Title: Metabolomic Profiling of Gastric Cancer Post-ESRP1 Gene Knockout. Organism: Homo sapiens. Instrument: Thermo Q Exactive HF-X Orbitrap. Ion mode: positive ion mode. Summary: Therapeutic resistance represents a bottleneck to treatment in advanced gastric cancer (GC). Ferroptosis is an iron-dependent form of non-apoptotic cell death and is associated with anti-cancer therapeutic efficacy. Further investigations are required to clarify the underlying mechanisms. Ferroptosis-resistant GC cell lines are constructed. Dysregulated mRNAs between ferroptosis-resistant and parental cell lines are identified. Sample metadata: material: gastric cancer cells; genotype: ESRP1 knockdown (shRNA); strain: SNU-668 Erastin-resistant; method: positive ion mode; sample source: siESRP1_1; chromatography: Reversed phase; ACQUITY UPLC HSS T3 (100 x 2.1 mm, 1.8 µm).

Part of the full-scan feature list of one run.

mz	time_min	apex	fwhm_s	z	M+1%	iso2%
311.998	0.53	8.7e5	2	-	-	-
283.032	0.53	8.4e5	5	-	-	-
112.896	0.54	1.3e7	6	-	-	-
96.922	0.54	9.8e6	3	-	-	-
140.068	0.54	4.5e6	6	-	-	-
156.042	0.54	3.5e6	6	-	-	-
162.050	0.54	2.2e6	3	-	-	-
106.951	0.54	2.1e6	4	-	-	-
178.024	0.54	1.8e6	3	-	-	-
374.036	0.54	1.7e6	5	-	-	-
175.998	0.54	1.1e6	6	-	-	-
287.938	0.54	8.9e5	5	-	-	-
374.794	0.54	7.8e5	8	-	-	-
181.009	0.55	1.9e6	5	-	-	-
196.983	0.55	1.6e6	5	-	-	-
313.051	0.55	1.1e6	5	-	-	-
358.184	0.55	8.6e5	2	-	-	-
208.059	0.55	8.5e5	3	-	-	-
209.996	0.55	8.4e5	4	-	-	-
104.115	0.55	7.8e5	15	-	-	-
236.040	0.55	2.1e6	3	-	-	-
226.045	0.55	1.7e6	5	-	-	-
242.019	0.55	1.3e6	3	-	-	-
160.920	0.55	1.2e6	10	-	-	-
194.022	0.55	1.2e6	6	-	-	-
379.943	0.55	1.0e6	2	-	-	-
260.026	0.55	8.6e5	3	-	-	-
313.941	0.55	8.3e5	4	-	-	-
148.004	0.55	8.3e5	7	-	-	-
316.836	0.55	7.7e5	2	-	-	-
326.013	0.56	8.7e6	4	-	-	-
80.050	0.56	8.2e6	7	-	-	-
278.880	0.56	5.3e6	4	-	-	-
347.995	0.56	3.2e6	3	-	-	-
164.008	0.56	2.4e6	10	-	-	-
294.854	0.56	2.3e6	5	-	-	-
220.037	0.56	2.2e6	5	-	-	-
445.972	0.56	2.0e6	3	-	-	-
152.032	0.56	1.7e6	7	-	-	-
116.034	0.56	1.3e6	8	-	-	-
296.983	0.56	8.8e5	4	-	-	-
323.038	0.56	8.7e5	5	-	-	-
166.951	0.56	8.2e5	9	-	-	-
382.014	0.56	8.0e5	4	-	-	-
254.019	0.56	7.9e5	2	-	-	-
235.993	0.56	7.8e5	4	-	-	-
135.003	0.57	7.0e6	8	-	-	-
204.063	0.57	4.4e6	6	1	13	-
150.977	0.57	3.8e6	2	-	-	-
262.906	0.57	3.4e6	5	-	-	-
88.040	0.57	2.5e6	5	-	-	-
304.031	0.57	2.5e6	4	-	-	-
398.839	0.57	1.7e6	4	-	-	-
461.946	0.57	1.3e6	4	-	-	-
414.813	0.57	1.1e6	4	-	-	-
184.119	0.57	9.7e5	5	-	-	-
74.024	0.57	8.4e5	5	-	-	-
76.022	0.57	8.3e5	4	-	-	-
302.144	0.57	8.1e5	6	-	-	-
134.045	0.58	1.2e7	5	-	-	-
189.123	0.58	2.9e6	4	-	-	-
142.026	0.58	2.1e6	4	-	-	-
368.028	0.58	1.9e6	6	-	-	-
73.047	0.58	1.8e6	8	-	-	-
178.053	0.58	1.7e6	4	-	-	-
119.083	0.58	1.2e6	4	-	-	-
216.063	0.58	9.6e5	4	-	-	-
263.087	0.58	9.4e5	5	-	-	-
229.154	0.58	9.3e5	5	-	-	-
87.056	0.58	9.1e5	4	-	-	-
124.023	0.58	8.5e5	2	-	-	-
116.048	0.58	8.1e5	4	-	-	-
165.054	0.58	1.4e7	5	1	9	-
330.072	0.58	1.1e7	3	1	14	-
123.044	0.58	7.6e6	4	-	-	-
269.087	0.58	6.3e6	3	-	-	-
218.138	0.58	5.2e6	5	1	15	-
346.047	0.58	5.0e6	3	-	-	-
134.027	0.58	4.7e6	4	-	-	-
119.049	0.58	4.0e6	5	-	-	-
352.054	0.58	2.9e6	6	-	-	-
344.058	0.58	2.8e6	5	-	-	-
219.134	0.58	2.8e6	6	-	-	-
254.124	0.58	2.4e6	3	-	-	-
213.123	0.58	2.3e6	6	-	-	-
241.154	0.58	2.0e6	6	-	-	-
318.119	0.58	1.9e6	3	-	-	-
246.144	0.58	1.8e6	6	-	-	-
360.032	0.58	1.7e6	5	-	-	-
162.076	0.58	1.6e6	9	-	-	-
151.057	0.58	1.6e6	2	-	-	-
427.108	0.58	1.6e6	3	-	-	-
286.096	0.58	1.5e6	3	-	-	-
271.074	0.58	1.4e6	3	-	-	-
88.022	0.58	1.4e6	4	-	-	-
131.053	0.58	1.4e6	5	-	-	-
203.139	0.58	1.3e6	3	-	-	-
233.149	0.58	1.3e6	5	-	-	-
83.061	0.58	1.2e6	11	-	-	-
299.013	0.58	1.2e6	6	-	-	-
